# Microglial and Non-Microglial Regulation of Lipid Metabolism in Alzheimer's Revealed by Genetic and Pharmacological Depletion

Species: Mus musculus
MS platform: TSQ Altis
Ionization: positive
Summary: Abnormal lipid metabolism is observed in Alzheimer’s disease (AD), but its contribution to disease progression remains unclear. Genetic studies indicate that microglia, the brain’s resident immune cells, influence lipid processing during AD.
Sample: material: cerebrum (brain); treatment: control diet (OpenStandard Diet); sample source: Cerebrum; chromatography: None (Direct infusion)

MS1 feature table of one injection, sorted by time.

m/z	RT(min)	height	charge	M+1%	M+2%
642.4	0.27	1.8e5	-	-	-
568.1	0.27	1.5e5	-	-	-
506.0	0.27	1.2e5	-	-	-
595.6	0.28	1.9e5	-	-	-
519.7	0.28	1.6e5	-	-	-
948.0	0.30	2.2e5	-	-	-
668.1	0.30	2.1e5	-	-	-
966.6	0.30	2.0e5	-	-	-
576.8	0.30	1.9e5	-	-	-
563.0	0.30	1.9e5	-	-	-
927.2	0.30	1.9e5	-	-	-
570.1	0.30	1.9e5	-	-	-
534.2	0.30	1.8e5	-	-	-
507.1	0.30	1.8e5	-	-	-
514.0	0.30	1.4e5	-	-	-
512.1	0.30	1.3e5	-	-	-
672.7	0.32	2.2e5	-	-	-
636.5	0.32	2.1e5	-	-	-
937.7	0.32	2.0e5	-	-	-
976.8	0.32	2.0e5	-	-	-
584.4	0.32	2.0e5	-	-	-
610.4	0.32	1.8e5	-	-	-
960.1	0.32	1.4e5	-	-	-
564.5	0.33	1.9e5	-	-	-
533.3	0.33	1.8e5	-	-	-
598.3	0.33	1.5e5	-	-	-
619.1	0.35	2.2e5	-	-	-
617.6	0.35	2.1e5	-	-	-
616.2	0.35	1.9e5	-	-	-
596.1	0.35	1.5e5	-	-	-
557.4	0.35	1.4e5	-	-	-
727.1	0.37	2.2e5	-	-	-
663.0	0.37	2.1e5	-	-	-
940.3	0.37	2.1e5	-	-	-
934.0	0.37	2.1e5	-	-	-
967.9	0.37	2.0e5	-	-	-
656.9	0.37	2.0e5	-	-	-
508.8	0.37	2.0e5	-	-	-
642.0	0.37	1.9e5	-	-	-
506.2	0.37	1.3e5	-	-	-
728.8	0.38	2.2e5	-	-	-
608.0	0.38	2.2e5	-	-	-
511.1	0.38	2.0e5	-	-	-
979.8	0.38	1.9e5	-	-	-
508.0	0.38	1.8e5	-	-	-
554.0	0.38	1.8e5	-	-	-
567.0	0.38	1.7e5	-	-	-
611.9	0.38	1.7e5	-	-	-
566.0	0.38	1.5e5	-	-	-
906.4	0.40	2.2e5	-	-	-
579.5	0.40	2.1e5	-	-	-
983.4	0.40	1.9e5	-	-	-
658.4	0.40	1.6e5	-	-	-
628.2	0.40	1.3e5	-	-	-
520.4	0.40	1.2e5	-	-	-
985.5	0.42	2.2e5	-	-	-
593.3	0.42	2.1e5	-	-	-
648.7	0.42	2.1e5	-	-	-
562.0	0.42	1.6e5	-	-	-
598.9	0.43	2.2e5	-	-	-
955.3	0.43	2.1e5	-	-	-
605.5	0.43	1.8e5	-	-	-
597.1	0.43	1.8e5	-	-	-
949.2	0.43	1.7e5	-	-	-
619.5	0.45	2.1e5	-	-	-
698.9	0.45	1.7e5	-	-	-
534.0	0.45	1.6e5	-	-	-
560.2	0.47	1.7e5	-	-	-
571.0	0.47	1.7e5	-	-	-
523.2	0.47	1.5e5	-	-	-
583.5	0.48	1.8e5	-	-	-
614.2	0.48	1.7e5	-	-	-
613.0	0.48	1.7e5	-	-	-
519.1	0.48	1.7e5	-	-	-
515.1	0.48	1.5e5	-	-	-
649.5	0.50	1.7e5	-	-	-
540.1	0.50	1.3e5	-	-	-
558.4	0.52	2.1e5	-	-	-
590.9	0.52	2.0e5	-	-	-
624.0	0.52	1.9e5	-	-	-
615.1	0.52	1.7e5	-	-	-
925.2	0.52	1.7e5	-	-	-
580.6	0.52	1.6e5	-	-	-
612.2	0.52	1.4e5	-	-	-
945.2	0.53	2.0e5	-	-	-
665.9	0.53	1.9e5	-	-	-
941.3	0.55	2.1e5	-	-	-
951.5	0.55	2.1e5	-	-	-
707.0	0.55	1.9e5	-	-	-
607.4	0.55	1.5e5	-	-	-
586.0	0.55	1.4e5	-	-	-
922.9	0.57	2.2e5	-	-	-
954.0	0.57	1.9e5	-	-	-
575.9	0.57	1.7e5	-	-	-
702.2	0.58	2.2e5	-	-	-
727.0	0.58	2.1e5	-	-	-
590.0	0.58	1.9e5	-	-	-
610.0	0.58	1.7e5	-	-	-
668.4	0.58	1.7e5	-	-	-
643.6	0.58	1.6e5	-	-	-
979.3	0.60	1.9e5	-	-	-
593.9	0.60	1.8e5	-	-	-
557.0	0.60	1.6e5	-	-	-
585.5	0.60	1.4e5	-	-	-
584.1	0.60	1.4e5	-	-	-
618.7	0.60	1.2e5	-	-	-
886.4	0.62	2.2e5	-	-	-
685.9	0.62	1.8e5	-	-	-
626.9	0.62	1.7e5	-	-	-
685.1	0.62	1.7e5	-	-	-
672.4	0.62	1.5e5	-	-	-
560.7	0.62	1.4e5	-	-	-
551.7	0.62	1.3e5	-	-	-
659.7	0.63	1.8e5	-	-	-
603.7	0.63	1.8e5	-	-	-
643.1	0.63	1.7e5	-	-	-
628.2	0.63	1.6e5	-	-	-
553.4	0.63	1.6e5	-	-	-
606.9	0.63	1.5e5	-	-	-
513.9	0.63	1.2e5	-	-	-
627.2	0.65	2.1e5	-	-	-
594.9	0.65	1.7e5	-	-	-
563.5	0.65	1.2e5	-	-	-
992.1	0.67	2.1e5	-	-	-
890.0	0.67	1.9e5	-	-	-
521.0	0.67	1.7e5	-	-	-
510.4	0.67	1.3e5	-	-	-
546.6	0.67	1.1e5	-	-	-
974.6	0.68	2.2e5	-	-	-
536.9	0.68	1.8e5	-	-	-
621.9	0.68	1.8e5	-	-	-
634.3	0.68	1.7e5	-	-	-
580.0	0.68	1.6e5	-	-	-
608.1	0.68	1.5e5	-	-	-
588.1	0.68	1.4e5	-	-	-
581.1	0.70	2.2e5	-	-	-
872.1	0.70	2.2e5	-	-	-
718.7	0.70	2.1e5	-	-	-
548.4	0.70	1.9e5	-	-	-
983.2	0.70	1.7e5	-	-	-
582.1	0.70	1.7e5	-	-	-
565.0	0.70	1.6e5	-	-	-
887.9	0.72	2.0e5	-	-	-
991.3	0.72	2.0e5	-	-	-
572.2	0.72	1.8e5	-	-	-
596.1	0.72	1.8e5	-	-	-
668.5	0.72	1.6e5	-	-	-
543.9	0.72	1.5e5	-	-	-
552.0	0.72	1.3e5	-	-	-
555.6	0.72	1.2e5	-	-	-
643.1	0.73	1.8e5	-	-	-
613.0	0.73	1.7e5	-	-	-
562.4	0.73	1.7e5	-	-	-
605.4	0.73	1.7e5	-	-	-
595.3	0.73	1.7e5	-	-	-
500.3	0.73	1.1e5	-	-	-
877.0	0.75	1.9e5	-	-	-
587.7	0.75	1.7e5	-	-	-
593.6	0.75	1.3e5	-	-	-
544.6	0.75	1.3e5	-	-	-
514.2	0.75	1.2e5	-	-	-
957.8	0.77	2.1e5	-	-	-
997.2	0.77	2.1e5	-	-	-
549.7	0.77	1.7e5	-	-	-
624.4	0.77	1.7e5	-	-	-
560.4	0.77	1.6e5	-	-	-
538.0	0.77	1.5e5	-	-	-
520.1	0.77	1.1e5	-	-	-
666.0	0.78	1.6e5	-	-	-
639.3	0.78	1.6e5	-	-	-
568.9	0.78	1.5e5	-	-	-
669.8	0.80	2.2e5	-	-	-
922.1	0.80	2.0e5	-	-	-
638.0	0.80	1.9e5	-	-	-
607.7	0.80	1.6e5	-	-	-
658.6	0.80	1.6e5	-	-	-
509.9	0.80	1.5e5	-	-	-
593.2	0.82	2.2e5	-	-	-
725.9	0.82	2.1e5	-	-	-
597.6	0.82	1.8e5	-	-	-
585.2	0.82	1.7e5	-	-	-
521.2	0.82	1.5e5	-	-	-
959.8	0.83	2.2e5	-	-	-
952.2	0.83	2.1e5	-	-	-
583.1	0.83	1.7e5	-	-	-
656.0	0.83	1.7e5	-	-	-
541.1	0.83	1.7e5	-	-	-
594.1	0.83	1.6e5	-	-	-
620.5	0.83	1.5e5	-	-	-
640.4	0.83	1.5e5	-	-	-
619.6	0.83	1.4e5	-	-	-
530.6	0.83	1.4e5	-	-	-
524.0	0.83	1.3e5	-	-	-
556.0	0.83	1.2e5	-	-	-
505.9	0.83	1.1e5	-	-	-
996.6	0.85	2.2e5	-	-	-
903.6	0.85	2.1e5	-	-	-
921.3	0.85	2.1e5	-	-	-
628.4	0.85	2.0e5	-	-	-
998.4	0.85	2.0e5	-	-	-
